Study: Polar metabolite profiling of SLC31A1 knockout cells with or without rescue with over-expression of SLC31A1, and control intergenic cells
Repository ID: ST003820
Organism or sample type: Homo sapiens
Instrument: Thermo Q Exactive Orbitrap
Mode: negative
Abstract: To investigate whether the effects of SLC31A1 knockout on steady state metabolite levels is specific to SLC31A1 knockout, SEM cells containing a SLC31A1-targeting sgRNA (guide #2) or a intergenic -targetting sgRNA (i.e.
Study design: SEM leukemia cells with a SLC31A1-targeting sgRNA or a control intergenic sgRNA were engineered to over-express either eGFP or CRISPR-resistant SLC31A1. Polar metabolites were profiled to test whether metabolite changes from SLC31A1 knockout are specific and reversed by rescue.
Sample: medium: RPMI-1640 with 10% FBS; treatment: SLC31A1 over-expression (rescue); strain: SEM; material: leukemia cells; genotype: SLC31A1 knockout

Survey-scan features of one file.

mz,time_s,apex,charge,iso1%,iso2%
246.030,653,9.3e5,-,-,-
347.002,654,3.0e6,1,7,-
274.025,654,2.0e6,-,-,-
219.031,654,1.8e6,-,-,-
305.032,654,1.2e6,1,14,-
71.014,654,1.1e6,-,-,-
362.983,654,9.6e5,-,-,-
333.027,654,8.1e5,-,-,-
232.940,654,7.0e5,-,-,-
178.884,654,6.7e5,-,-,-
362.971,654,5.6e5,-,-,-
361.982,654,3.9e5,-,-,-
299.015,654,3.7e5,-,-,-
363.185,654,3.6e5,-,-,-
367.033,654,3.4e5,-,-,-
290.020,655,1.1e6,-,-,-
215.033,655,9.4e5,-,-,-
205.052,655,8.3e5,-,-,-
133.009,655,7.6e5,-,-,-
182.997,655,7.1e5,-,-,-
179.048,655,6.6e5,-,-,-
105.016,655,6.1e5,-,-,-
474.949,655,4.7e5,-,-,-
278.981,655,4.6e5,-,-,-
170.939,655,4.0e5,-,-,-
320.067,655,3.9e5,-,-,-
443.031,655,3.9e5,-,-,-
308.992,655,3.9e5,-,-,-
170.993,657,3.1e6,-,-,-
348.026,657,3.1e6,-,-,-
135.030,657,3.0e6,-,-,-
395.064,657,1.8e6,1,13,-
321.064,657,1.5e6,1,15,-
280.978,657,1.5e6,-,-,-
360.945,657,1.2e6,-,-,-
422.039,657,1.1e6,1,16,19
236.988,657,1.1e6,-,-,-
201.038,657,9.2e5,-,-,-
145.014,657,9.0e5,-,-,-
375.938,657,8.1e5,-,-,-
107.024,657,7.9e5,-,-,-
245.039,657,7.8e5,1,14,18
125.024,657,6.6e5,-,-,-
293.069,657,6.2e5,-,-,-
141.019,657,5.7e5,-,-,-
319.031,657,5.2e5,-,-,-
394.068,657,4.7e5,-,-,-
208.993,657,4.3e5,-,-,-
304.996,657,4.3e5,-,-,-
154.996,657,3.5e5,-,-,-
289.029,657,3.5e5,-,-,-
217.030,657,3.3e5,-,-,-
378.049,657,3.3e5,-,-,-
421.043,657,3.2e5,-,-,-
352.982,658,9.4e5,-,-,-
708.022,659,1.3e6,1,24,-
392.028,659,8.4e5,-,-,-
221.012,659,7.0e5,-,-,-
192.051,659,6.8e5,-,-,-
358.956,659,6.0e5,-,-,-
283.030,659,4.9e5,-,-,-
221.060,659,4.6e5,-,-,-
127.004,659,4.1e5,-,-,-
159.030,659,3.9e5,-,-,-
177.040,659,3.2e5,-,-,-
445.054,660,1.1e6,1,11,-
625.934,660,1.1e6,1,28,14
200.986,660,5.1e5,-,-,-
279.981,660,4.6e5,-,-,-
353.507,660,4.2e5,-,-,-
516.974,662,3.8e6,2,43,-
264.474,662,2.6e6,1,6,-
165.019,662,8.7e5,-,-,-
204.945,662,3.8e5,-,-,-
392.904,663,1.4e6,-,-,-
563.935,663,9.6e5,1,26,43
549.940,663,9.1e5,1,29,24
281.464,663,7.9e5,2,23,-
528.460,663,7.5e5,1,34,-
353.054,663,7.3e5,1,13,-
705.970,663,6.8e5,-,-,-
127.004,663,4.4e5,-,-,-
121.030,663,4.3e5,-,-,-
561.909,663,3.9e5,-,-,-
282.462,663,3.8e5,2,35,-
259.927,663,3.7e5,-,-,-
513.975,663,3.3e5,-,-,-
161.009,665,3.3e6,-,-,-
134.047,665,2.7e6,-,-,-
119.035,665,1.8e6,-,-,-
335.043,665,1.4e6,1,13,-
426.982,665,9.5e5,-,-,-
289.034,665,8.4e5,-,-,-
246.919,665,8.2e5,-,-,-
198.004,665,7.4e5,-,-,-
144.923,665,6.4e5,-,-,-
149.009,665,5.7e5,-,-,-
390.955,665,3.8e5,-,-,-
237.025,667,3.5e6,1,9,-
453.033,667,1.1e6,1,20,-
449.939,667,8.4e5,1,29,-
289.937,667,5.6e5,-,-,-
346.010,667,5.0e5,-,-,-
197.977,667,4.1e5,-,-,-
153.990,667,3.5e5,-,-,-
479.949,668,8.3e5,-,-,-
379.033,668,4.1e6,1,12,-
378.037,668,1.1e6,-,-,-
135.024,668,1.1e6,-,-,-
142.999,668,6.3e5,-,-,-
249.042,668,4.7e5,-,-,-
736.984,668,4.1e5,1,66,-
233.011,668,3.4e5,-,-,-
191.020,670,3.4e6,1,8,-
232.925,670,3.2e5,-,-,-
406.032,671,5.7e5,-,-,-
402.995,671,2.8e6,1,11,-
407.028,671,2.2e6,1,14,-
376.021,671,2.0e6,-,-,-
735.980,671,1.3e6,-,-,-
135.035,671,1.3e6,-,-,-
307.048,671,1.3e6,1,14,-
257.982,671,1.2e6,-,-,-
282.020,671,9.9e5,2,24,-
279.053,671,8.6e5,-,-,-
259.985,671,6.4e5,-,-,-
237.125,671,5.5e5,-,-,-
277.037,671,5.3e5,-,-,-
602.986,671,5.2e5,-,-,-
136.892,671,4.6e5,-,-,-
173.009,671,4.4e5,-,-,-
135.072,671,3.3e5,-,-,-
456.993,673,1.6e6,1,23,-
393.047,673,3.7e5,-,-,-
423.053,673,2.4e6,1,7,-
137.034,673,2.0e6,-,-,-
88.988,673,1.2e6,-,-,-
157.012,673,9.3e5,-,-,-
415.037,673,8.1e5,-,-,-
105.758,673,6.0e5,-,-,-
422.057,673,5.4e5,-,-,-
306.052,673,4.1e5,-,-,-
295.067,673,3.9e5,-,-,-
423.070,673,3.9e5,-,-,-
757.963,673,3.8e5,-,-,-
422.793,673,3.2e5,-,-,-
422.985,674,6.2e5,-,-,-
135.025,675,1.4e6,-,-,-
80.965,675,1.3e6,-,-,-
96.977,675,1.1e6,-,-,-
178.992,675,3.7e5,-,-,-
422.786,675,3.4e5,-,-,-
228.997,676,1.2e6,-,-,-
437.019,676,1.6e6,-,-,-
181.014,676,7.1e5,-,-,-
289.115,676,6.1e5,-,-,-
422.051,676,4.5e5,-,-,-
423.254,676,3.7e5,-,-,-
351.038,678,2.7e6,1,12,-
423.047,678,1.7e6,-,-,-
310.989,678,1.6e6,-,-,-
459.001,678,6.0e5,1,32,-
394.043,678,5.1e5,-,-,-
172.955,679,1.4e6,-,-,-
742.069,679,6.6e5,-,-,-
309.992,679,5.3e5,-,-,-
266.052,681,3.6e5,-,-,-
135.025,681,9.7e5,-,-,-
88.988,681,8.9e5,-,-,-
195.992,681,8.0e5,-,-,-
104.035,681,7.4e5,-,-,-
319.044,681,6.1e5,-,-,-
145.014,681,6.0e5,-,-,-
392.028,681,5.8e5,-,-,-
124.007,681,5.3e5,-,-,-
320.031,681,5.2e5,-,-,-
204.944,681,5.0e5,-,-,-
197.977,681,4.3e5,-,-,-
321.027,682,2.0e6,1,14,-
123.999,683,3.7e6,-,-,-
152.989,683,1.0e6,-,-,-
396.971,683,7.0e5,-,-,-
350.042,683,6.5e5,-,-,-
154.996,683,4.0e5,-,-,-
274.935,683,3.8e5,-,-,-
86.025,683,3.4e5,-,-,-
106.023,684,1.0e6,-,-,-
100.934,684,6.9e5,-,-,-
132.030,686,2.3e6,-,-,-
175.036,686,2.2e6,-,-,-
96.977,686,9.8e5,-,-,-
170.939,686,5.4e5,-,-,-
232.939,686,3.6e5,-,-,-
303.084,687,4.3e6,1,12,-
244.940,687,1.7e6,-,-,-
285.073,687,1.5e6,1,15,-
129.039,687,1.4e6,-,-,-
135.025,687,6.0e5,-,-,-
353.053,687,5.0e5,1,14,-
172.918,687,4.2e5,-,-,-
197.977,687,4.0e5,-,-,-
425.081,687,3.9e5,1,22,-
388.966,689,1.0e6,-,-,-
152.989,689,9.2e5,-,-,-
429.088,689,8.2e5,1,16,15
135.026,689,4.8e5,-,-,-
197.996,689,4.2e5,-,-,-
403.009,689,4.1e5,-,-,-
363.057,690,4.1e5,-,-,-
262.952,691,3.8e6,1,17,9
76.970,691,2.9e6,-,-,-
153.991,691,4.2e5,-,-,-
295.885,691,3.8e5,-,-,-
154.003,691,3.7e5,-,-,-
261.934,691,3.7e5,-,-,-
163.113,691,3.3e5,-,-,-
308.945,691,3.2e5,-,-,-
241.012,692,1.6e6,-,-,-
335.043,692,8.0e5,1,15,-
184.986,692,5.0e5,-,-,-
217.959,692,4.8e5,-,-,-
267.036,692,4.6e5,-,-,-
135.036,692,4.1e5,-,-,-
204.051,692,3.2e5,-,-,-
402.011,693,8.4e5,-,-,-
191.020,694,2.1e6,-,-,-
304.996,694,7.2e5,-,-,-
304.946,694,6.2e5,-,-,-
275.089,694,3.3e5,-,-,-
362.875,694,3.3e5,-,-,-
96.977,695,1.1e6,-,-,-
422.039,695,6.3e5,-,-,-
206.031,695,5.9e5,-,-,-
197.977,695,4.5e5,-,-,-
139.015,695,3.8e5,-,-,-
391.933,697,6.0e5,1,19,-
361.874,697,2.3e6,-,-,-
263.022,697,1.6e6,1,7,-
453.034,697,1.4e6,1,13,4
291.017,697,5.3e5,-,-,-
261.966,697,4.4e5,-,-,-
169.008,697,4.1e5,-,-,-
319.012,697,3.2e5,-,-,-
334.022,698,5.6e5,-,-,-
245.994,699,7.1e5,-,-,-
303.917,699,4.4e5,-,-,-
126.020,699,3.2e5,-,-,-
299.953,700,4.2e5,-,-,-
262.025,700,3.7e5,-,-,-
246.990,700,2.7e6,1,9,-
300.950,700,1.7e6,-,-,-
95.980,700,1.7e6,-,-,-
178.983,700,1.4e6,-,-,-
222.972,700,9.1e5,-,-,-
221.030,700,6.7e5,-,-,-
72.993,700,5.9e5,-,-,-
156.923,700,5.0e5,-,-,-
200.950,700,4.9e5,-,-,-
153.990,700,4.4e5,-,-,-
177.986,700,4.1e5,-,-,-
358.938,700,3.7e5,-,-,-
234.955,702,3.4e5,-,-,-
245.030,703,8.9e5,-,-,-
135.026,703,3.2e5,-,-,-
272.883,705,3.2e6,-,-,-
161.009,705,2.1e6,-,-,-
458.903,705,1.2e6,-,-,-
195.906,705,1.1e6,-,-,-
145.014,705,9.8e5,-,-,-
265.057,705,6.1e5,1,13,-
273.883,705,5.9e5,-,-,-
154.996,705,5.6e5,-,-,-
340.999,705,5.3e5,-,-,-
309.047,705,3.9e5,1,18,-
192.911,705,3.7e5,-,-,-
235.046,705,3.5e5,-,-,-
316.981,705,3.4e5,-,-,-
189.004,705,3.4e5,-,-,-
350.861,705,3.2e5,1,37,-
494.891,706,2.6e6,1,27,10
460.901,706,5.8e5,-,-,-
205.035,707,1.1e6,-,-,-
136.994,707,5.5e5,-,-,-
312.008,708,1.6e6,-,-,-
390.982,708,1.5e6,1,14,8
157.014,708,8.5e5,-,-,-
170.009,708,5.8e5,-,-,-
85.030,708,5.8e5,-,-,-
253.983,708,5.7e5,-,-,-
197.977,708,5.4e5,-,-,-
174.988,708,3.4e5,-,-,-
251.987,709,3.3e6,-,-,-
329.964,709,1.7e6,-,-,-
408.938,709,5.1e5,1,22,-
219.015,710,3.0e6,1,8,-
201.004,710,3.0e6,1,9,-
359.975,710,2.2e6,-,-,-
168.981,710,2.1e6,-,-,-
190.982,710,6.0e5,-,-,-
298.913,710,5.9e5,-,-,-
220.993,710,5.8e5,-,-,-
438.949,710,5.7e5,1,29,17
113.024,710,5.1e5,-,-,-
389.986,710,3.7e5,-,-,-
137.036,710,3.3e5,-,-,-
364.021,711,2.7e6,-,-,-
239.004,711,9.3e5,-,-,-
363.938,711,5.4e5,1,19,-
254.980,711,4.5e5,-,-,-
183.005,711,4.1e5,-,-,-
314.006,711,3.8e5,-,-,-
393.949,711,3.8e5,-,-,-
394.032,713,2.0e6,-,-,-
293.032,713,1.1e6,1,16,-
321.027,713,7.0e5,1,11,-
425.039,713,1.9e6,1,13,5
186.934,713,1.3e6,-,-,-
303.917,713,7.7e5,-,-,-
175.005,713,7.5e5,-,-,-
166.975,713,5.7e5,-,-,-
424.042,713,5.1e5,-,-,-
340.982,713,4.2e5,-,-,-
292.036,713,3.8e5,1,6,48
209.030,715,4.2e6,1,7,-
117.019,715,3.8e6,1,5,-
100.988,715,2.5e6,-,-,-
396.047,715,1.6e6,-,-,-
198.934,715,1.4e6,-,-,-
99.009,715,1.4e6,-,-,-
323.043,715,7.5e5,1,14,-
333.927,715,6.5e5,-,-,-
241.916,715,5.5e5,-,-,-
143.016,715,4.3e5,-,-,-
140.981,715,3.7e5,-,-,-
228.944,715,3.6e5,-,-,-
351.019,715,3.4e5,-,-,-
257.982,716,2.0e6,-,-,-
259.984,716,6.8e5,1,17,-
381.029,716,4.3e5,-,-,-
452.083,716,4.2e5,-,-,-
427.054,716,4.2e5,1,7,-
633.128,716,3.2e5,1,17,-
304.000,717,3.7e5,1,6,40
246.990,718,3.7e6,1,7,-
132.995,718,2.7e6,-,-,-
304.996,718,2.0e6,1,8,-
205.016,718,1.5e6,-,-,-
305.069,718,1.4e6,2,22,-
617.153,718,1.0e6,1,25,8
263.022,718,1.0e6,-,-,-
280.961,718,9.1e5,-,-,-
588.076,718,6.6e5,1,21,-
349.022,718,5.9e5,-,-,-
290.997,718,5.8e5,-,-,-
203.000,718,5.1e5,-,-,-
204.020,718,4.8e5,-,-,-
319.012,718,4.8e5,-,-,-
161.026,718,4.2e5,-,-,-
228.997,718,3.8e5,-,-,-
358.938,718,3.6e5,-,-,-
614.149,719,6.6e5,1,27,17
310.971,720,1.2e6,1,11,-
232.015,720,1.2e6,1,11,26
245.994,720,7.9e5,1,11,34
292.960,720,6.3e5,-,-,-
188.913,720,5.4e5,-,-,-
215.001,720,4.9e5,-,-,-
245.011,720,3.8e5,-,-,-
388.949,721,8.2e5,-,-,-
204.980,721,3.1e6,-,-,-
100.934,721,2.2e6,-,-,-
155.916,721,1.8e6,-,-,-
300.914,721,1.4e6,-,-,-
88.991,721,1.2e6,-,-,-
203.983,721,9.7e5,-,-,-
131.999,721,9.6e5,-,-,-
128.968,721,9.0e5,-,-,-
261.006,721,4.8e5,-,-,-
149.954,721,4.7e5,-,-,-
200.953,721,4.2e5,-,-,-
202.942,721,4.1e5,-,-,-
158.009,721,4.1e5,-,-,-
236.969,721,3.9e5,-,-,-
88.965,721,3.5e5,-,-,-
276.988,721,3.5e5,-,-,-
299.917,722,1.7e6,1,26,-
282.957,723,4.2e6,-,-,-
376.895,723,3.0e6,1,13,7
594.927,723,2.6e6,1,21,16
221.939,723,1.5e6,-,-,-
110.970,723,1.1e6,-,-,-
226.932,723,1.1e6,-,-,-
264.947,723,1.1e6,-,-,-
200.965,723,9.5e5,-,-,-
114.984,723,8.0e5,-,-,-
115.921,723,6.6e5,-,-,-
334.022,723,6.0e5,1,13,-
211.972,723,5.1e5,-,-,-
261.073,723,4.4e5,-,-,-
230.995,723,3.5e5,-,-,-
